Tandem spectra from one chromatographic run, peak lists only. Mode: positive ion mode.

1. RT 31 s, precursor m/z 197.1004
**top (50-100%)** 96.0431
**high (15-50%)** 101.0589 197.0997
**mid (4-15%)** 83.0499 146.0303 153.0626 159.0341 188.0826
**low (0-4%)** 112.0397 133.0163 155.0238 161.0452 174.9862 180.0637 191.0062

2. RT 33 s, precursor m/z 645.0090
**top (50-100%)** 285.3377 508.4474 645.0038
**high (15-50%)** 284.0890 327.0485 361.1074 382.0253 385.0252 400.0867 401.1941 402.0046 429.1238 440.0270 473.9884 488.1129 508.9760 526.3691 527.1401 550.0016 589.4838 602.0194 622.0247 634.3608 643.2259

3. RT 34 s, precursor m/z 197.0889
**top (50-100%)** 96.0440 101.0594
**mid (4-15%)** 83.0506 97.0523 116.0718 167.0184 187.1494 189.0405 193.0005
**low (0-4%)** 108.0417 114.0563 131.9454 138.0490 150.9516 155.9743 174.9785 195.2419

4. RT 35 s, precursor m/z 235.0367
**top (50-100%)** 207.0554
**high (15-50%)** 100.9938 143.0097 145.0170 163.0256 164.0362 173.8338 177.7845 181.0385 188.0823 189.0437 205.0346 212.9670 225.0230 225.0632
**mid (4-15%)** 104.9863 118.9913 137.0112 148.9746 155.0226 168.9661 178.9440 183.0318 187.0073 189.0100 192.9756 197.0923 205.9794 208.0487 231.0214

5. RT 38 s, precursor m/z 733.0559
**top (50-100%)** 131.0015 622.0212
**high (15-50%)** 115.0371 149.0144 276.9893 374.0340 376.7645 377.0220 401.9467 417.9712 423.0310 440.0277 513.2845 514.0041 524.6147 600.6625 623.0386 644.0228 699.9934
**mid (4-15%)** 122.9896 167.0257 174.0624 185.9836 187.9492 206.9675 376.9774 393.9621 395.9732 487.0855 538.9598 539.9745 562.0043 602.0178 611.4451 641.4614 729.9487

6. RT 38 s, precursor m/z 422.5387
**top (50-100%)** 131.0023 133.9976 166.9879 167.0259 226.1269 328.9286 331.1381 332.2135 377.0145 377.4235 402.8458 413.9686
**high (15-50%)** 149.0177 160.0962 186.0344 201.0470 210.0138 227.0954 230.9661 233.1112 234.0664 245.9373 251.9500 268.0254 306.9451 312.9211 329.0551 337.1864 357.2311 359.0825 371.4117 373.7355 375.2228 379.2146 386.0248 393.9708

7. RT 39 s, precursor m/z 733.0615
**top (50-100%)** 622.0259 644.0185
**high (15-50%)** 130.9995 167.0262 244.9476 302.0300 325.3506 376.0141 377.0177 449.0125 602.0240 623.0363 641.0072 643.9146
**mid (4-15%)** 113.1057 149.0100 152.0139 200.9914 209.9434 221.0901 231.9156 351.9705 386.0261 397.0344 473.8729 508.7654 510.0963 539.9426 542.8834 561.9961 594.1754 629.5697 639.3596 641.4645 643.9660 657.8632

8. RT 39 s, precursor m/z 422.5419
**top (50-100%)** 112.9911 131.0029 373.9580 377.0183
**high (15-50%)** 98.9780 145.1049 156.9967 160.9188 167.0687 191.9590 229.9283 243.9494 247.9369 250.9631 259.0836 262.0892 264.0844 286.9394 299.9430 305.0214 323.0353 335.0838 351.0639 351.9634 378.0045 380.3312 386.0284 386.9607 390.8896 393.9364 397.0256 398.2481 415.9599

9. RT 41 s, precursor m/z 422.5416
**top (50-100%)** 149.0125 377.0188
**high (15-50%)** 100.9926 111.0424 115.0048 131.0003 196.0921 201.0370 245.9370 253.2609 254.9888 273.1640 274.9093 275.0844 287.9423 292.9227 319.1230 330.1603 337.9345 349.0313 349.9302 373.9376 386.0244 388.9658 395.9613 420.9238
**mid (4-15%)** 238.2241 247.9354 267.9399 324.0900 328.0582 329.1908 371.9792 379.7807 383.0382 411.9683

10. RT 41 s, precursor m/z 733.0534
**top (50-100%)** 377.0155 622.0282 623.0347 644.0049
**high (15-50%)** 131.0038 149.0114 167.0220 227.0607 246.9176 247.9285 311.9539 331.9597 376.3910 382.9726 386.0406 397.0222 468.8893 477.9842 497.9932 529.0907 534.4229 540.0074 558.0136 562.0032 590.4042 602.0316 623.9458 641.0035 684.5013 687.0667
**mid (4-15%)** 206.9701 261.8142 347.1245 351.9482 420.0236 620.8544

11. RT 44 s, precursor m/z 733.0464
**top (50-100%)** 622.0375
**high (15-50%)** 167.0216 242.1500 326.3586 406.7265 502.0027 541.0089 572.9059 591.5117 594.8878 602.0320 623.0394 644.0117 655.7344
**mid (4-15%)** 115.0378 149.0152 150.0146 185.0312 245.9359 331.9505 370.9514 377.0114 397.0234 435.9867 456.8456 458.9002 509.5291 518.0060 540.0028 563.9706 566.9804 581.9787 591.9514 619.9544 620.1312 624.9807

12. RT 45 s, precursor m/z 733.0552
**top (50-100%)** 377.0147 622.0268
**high (15-50%)** 130.9978 149.0145 329.9120 338.0093 421.0455 478.9774 496.3557 602.0192 606.3371 623.0295 644.0107
**mid (4-15%)** 164.0267 177.0202 203.9848 280.9239 323.1299 337.0281 379.3297 379.8496 437.0682 440.8965 505.9184 522.8746 526.3635 540.0134 558.0106 573.4879 582.0126 640.8929 641.0043 649.9705 664.5042 697.9550 729.0081

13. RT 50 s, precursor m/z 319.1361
**top (50-100%)** 319.1359
**mid (4-15%)** 137.0732 188.0022 191.0832 266.1269 279.0139 317.1135
**low (0-4%)** 142.0878 155.0580 172.9563 180.0932 213.0407 213.1629 234.0255 247.0002 247.9926 266.8918 272.1252 284.0062 285.9114 296.8899 303.0910 307.8770 317.1655

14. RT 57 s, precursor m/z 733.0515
**top (50-100%)** 622.0268 644.0117
**high (15-50%)** 131.0051 149.0126 172.0185 329.9619 377.0189 377.6546 478.9735 602.0251 623.0463
**mid (4-15%)** 100.9816 112.9824 150.0158 212.9170 244.9275 251.9171 267.9406 292.9186 367.0348 376.6731 379.7571 386.0285 423.0401 444.0240 476.0061 481.2086 482.1823 482.5057 540.0084 569.9495 601.9612 618.0632 641.0035 649.2477 650.0328

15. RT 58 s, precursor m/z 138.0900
**top (50-100%)** 138.0916
**high (15-50%)** 126.0484
**mid (4-15%)** 79.0221 125.9610 135.0543

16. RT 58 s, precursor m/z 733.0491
**top (50-100%)** 622.0255
**high (15-50%)** 131.0017 149.0120 377.0154 540.0048 602.0107
**mid (4-15%)** 104.9862 112.9945 115.0371 153.0046 249.0442 250.9349 276.9356 296.9371 298.9930 336.0654 345.7622 357.9936 360.0440 376.4423 376.7039 378.0054 386.0280 389.9743 397.0235 403.0348 455.9832 457.9750 475.9829 559.0105 623.0674 641.0034 642.0215 644.0024 644.0411 690.5701

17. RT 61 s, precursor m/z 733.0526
**top (50-100%)** 377.0226 622.0263
**high (15-50%)** 131.0018 167.0261 397.0298 582.0105 602.0181 623.0446 641.0122 644.0113
**mid (4-15%)** 148.9865 149.0143 246.9268 262.0558 275.9395 281.1506 292.9400 311.9461 371.9574 377.2834 379.9690 380.4049 438.8760 485.4620 501.9939 504.1270 519.9711 521.4720 540.0078 622.0977 633.3775 637.9673 645.0151 681.9961 683.0412 713.0723

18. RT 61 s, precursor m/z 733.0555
**top (50-100%)** 149.0132 622.0329
**high (15-50%)** 131.0033 227.9404 367.7123 377.0088 377.2486 393.9747 433.0743 544.7349 600.5228 603.0225 623.0424 644.0046 645.0081
**mid (4-15%)** 98.9745 217.0921 223.1704 247.9317 267.9260 335.9875 373.9712 376.7385 411.9885 413.1039 423.0094 423.0371 449.1077 455.9868 541.9830 593.5873 637.9868 664.0715 678.0150 691.9890 692.4799

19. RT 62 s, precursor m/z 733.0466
**top (50-100%)** 622.0299 644.0059
**high (15-50%)** 149.0132 196.9153 361.8879 377.0218 409.3886 602.0438
**mid (4-15%)** 115.0340 127.0050 157.0003 195.0178 205.0208 207.0088 246.9182 255.0240 274.9796 337.7799 381.0081 385.2686 386.0146 387.1342 392.9634 395.8585 396.9605 406.0415 495.5923 539.9852 582.0250 610.7662 623.0388 629.6558 631.7506 643.9028 643.9663 699.9901

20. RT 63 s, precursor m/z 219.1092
**top (50-100%)** 217.1037 219.1116
**high (15-50%)** 149.0099 167.0265
**mid (4-15%)** 163.0747 177.0082 178.0125 184.0974 194.9438 195.0666 198.0532 210.9555 215.0342

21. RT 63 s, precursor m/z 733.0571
**top (50-100%)** 149.0163 622.0264 644.0098
**high (15-50%)** 167.0190 309.9506 319.1349 350.2737 365.9442 377.0180 558.0135 623.0342 641.0013 641.5021
**mid (4-15%)** 186.9773 195.9058 209.0563 218.9258 268.9502 340.0407 359.0723 375.9524 379.8762 386.0307 413.8338 434.9700 461.7838 468.1824 482.5044 537.9390 572.1533 580.9856 602.0455 624.0152 643.0072 679.6367 697.9683

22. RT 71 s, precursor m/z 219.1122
**top (50-100%)** 217.1018 219.1116
**high (15-50%)** 81.0732 133.9073 178.0079 184.0069 190.9640 201.0633

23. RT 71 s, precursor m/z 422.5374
**top (50-100%)** 130.9999 149.0124 377.0155 386.0190
**high (15-50%)** 98.9736 167.0209 168.0276 168.9250 177.0069 185.9464 231.0019 235.1044 239.1539 245.9378 260.0416 290.9316 308.9579 318.0139 328.9980 335.8119 346.9565 351.0426 353.9517 354.0233 356.2827 363.0449 376.3836 379.8490 380.4477 397.0366 407.3629

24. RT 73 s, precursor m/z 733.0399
**top (50-100%)** 622.0306 644.0146
**high (15-50%)** 131.0052 149.0118 377.0179 602.0414 623.0285
**mid (4-15%)** 115.0390 130.9793 164.9300 184.9602 247.9684 252.9523 264.0138 265.9394 267.9441 333.9474 339.8611 343.8919 354.8246 354.9941 367.9060 371.2575 371.9689 376.4654 376.7445 377.0908 386.0271 393.9589 540.0035 552.9536 569.8810 582.0170 603.0221 622.1049 641.4926

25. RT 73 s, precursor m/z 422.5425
**top (50-100%)** 131.0008 150.0123 153.0022 164.9288 167.0245 376.7604 400.4092
**high (15-50%)** 166.9426 171.9640 210.0259 233.9027 233.9526 241.0144 269.9374 276.9183 287.9463 289.0519 297.9970 314.1314 333.0554 345.9279 347.0168 357.1217 373.2157 384.0302

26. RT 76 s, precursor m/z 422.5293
**top (50-100%)** 167.0230 377.0163
**high (15-50%)** 87.0438 98.9735 131.0007 149.0148 190.9128 207.9585 243.9410 248.9082 255.2322 279.0409 291.9276 299.0815 308.9847 311.1970 311.9801 319.1627 320.7508 320.8358 329.9600 345.9829 358.8217 371.8538 374.9972 378.2145 381.9006
**mid (4-15%)** 164.9686 264.0019 271.0201 273.9224 356.9597 364.4382 413.9783

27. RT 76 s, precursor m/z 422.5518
**top (50-100%)** 130.9981 149.0099 167.0224 328.0154 386.0289
**high (15-50%)** 74.9736 112.9927 134.9954 135.1019 151.0082 207.9609 210.9750 232.9168 254.9221 274.9367 289.9572 290.9836 292.9612 295.9777 297.9589 313.0020 326.0916 331.9101 335.9485 349.0593 350.9580 353.9573 371.9793 373.3894 376.9507 377.0126 377.8820 378.8114 379.9724 413.9863 420.9939

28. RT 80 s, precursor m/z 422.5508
**top (50-100%)** 149.0104 377.0210
**high (15-50%)** 150.0117 151.0358 167.0248 228.9287 245.9387 248.9171 256.8903 267.9447 271.9264 281.8044 287.9514 330.1128 351.0265 360.1807 377.0707 387.0266 394.9501 397.0410 402.9476 403.1415 419.0249

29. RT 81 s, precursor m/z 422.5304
**top (50-100%)** 149.0114
**high (15-50%)** 102.9865 131.0020 134.9890 151.0143 151.9801 165.9424 186.0316 210.9197 225.9396 237.0282 243.9421 247.9924 250.9198 251.1698 252.9341 268.9271 272.9406 296.1237 298.6996 303.8577 311.9392 328.9476 331.1045 335.1542 373.1670 377.0196 395.9720 396.9724 402.7013

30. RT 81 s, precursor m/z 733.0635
**top (50-100%)** 622.0303
**high (15-50%)** 131.0027 377.0131 540.0040 602.0289 623.0262 641.0049 644.0106
**mid (4-15%)** 115.0335 132.0057 149.0126 150.0178 168.0285 210.0305 226.0718 289.9491 298.0146 320.0289 331.9506 386.0171 392.7097 393.9785 397.0189 410.2971 496.3161 509.7406 537.2914 544.9749 562.0191 570.9570 580.3845 615.0911 622.9260 640.5260 641.5205 641.9952

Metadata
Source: Homo sapiens
Acquired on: maXis
Study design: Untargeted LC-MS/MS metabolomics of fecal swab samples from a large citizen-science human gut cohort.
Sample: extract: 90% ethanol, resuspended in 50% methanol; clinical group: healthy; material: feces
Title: AmericanGut3K dataset
Repository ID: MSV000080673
